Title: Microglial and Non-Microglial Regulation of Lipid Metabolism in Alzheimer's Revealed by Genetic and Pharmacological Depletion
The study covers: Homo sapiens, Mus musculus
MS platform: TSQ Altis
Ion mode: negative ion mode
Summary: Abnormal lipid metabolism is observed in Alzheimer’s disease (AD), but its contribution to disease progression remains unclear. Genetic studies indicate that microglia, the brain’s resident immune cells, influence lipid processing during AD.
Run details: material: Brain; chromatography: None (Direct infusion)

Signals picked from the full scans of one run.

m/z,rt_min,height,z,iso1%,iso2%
915.5,0.91,3.7e4,-,-,-
618.2,0.91,3.6e4,-,-,-
934.7,0.91,3.2e4,-,-,-
968.8,0.91,3.2e4,-,-,-
944.8,0.91,3.0e4,-,-,-
933.7,0.91,3.0e4,-,-,-
975.5,0.91,2.6e4,-,-,-
722.5,0.92,2.9e5,-,-,-
708.4,0.92,1.8e5,-,-,-
868.5,0.92,8.8e4,-,-,-
731.4,0.92,7.8e4,-,-,-
761.1,0.92,7.6e4,-,-,-
673.4,0.92,7.6e4,-,-,-
676.2,0.92,5.9e4,-,-,-
630.3,0.92,5.8e4,-,-,-
651.6,0.92,5.4e4,-,-,-
912.4,0.92,5.4e4,-,-,-
603.9,0.92,5.2e4,-,-,-
628.2,0.92,5.1e4,-,-,-
625.1,0.92,4.3e4,-,-,-
801.6,0.92,3.9e4,-,-,-
692.3,0.92,3.8e4,-,-,-
923.6,0.92,3.7e4,-,-,-
955.5,0.92,3.7e4,-,-,-
965.2,0.92,3.6e4,-,-,-
953.6,0.92,3.6e4,-,-,-
993.2,0.92,2.9e4,-,-,-
987.8,0.92,2.8e4,-,-,-
982.7,0.92,2.8e4,1,88,-
977.9,0.92,2.5e4,-,-,-
600.5,0.94,2.3e5,-,-,-
798.5,0.94,2.1e5,-,-,-
865.5,0.94,1.0e5,-,-,-
732.4,0.94,8.4e4,-,-,-
737.1,0.94,6.6e4,-,-,-
650.1,0.94,5.7e4,-,-,-
696.3,0.94,4.4e4,-,-,-
876.9,0.94,4.4e4,-,-,-
610.1,0.94,4.1e4,-,-,-
676.8,0.94,3.7e4,-,-,-
936.4,0.94,2.4e4,-,-,-
602.4,0.95,1.2e5,-,-,-
825.6,0.95,8.5e4,-,-,-
661.3,0.95,5.6e4,-,-,-
682.6,0.95,5.2e4,-,-,-
870.8,0.95,4.7e4,-,-,-
634.4,0.95,4.5e4,-,-,-
611.1,0.95,4.1e4,-,-,-
667.2,0.95,3.6e4,-,-,-
666.3,0.95,3.4e4,-,-,-
648.6,0.95,3.4e4,-,-,-
612.8,0.95,2.3e4,-,-,-
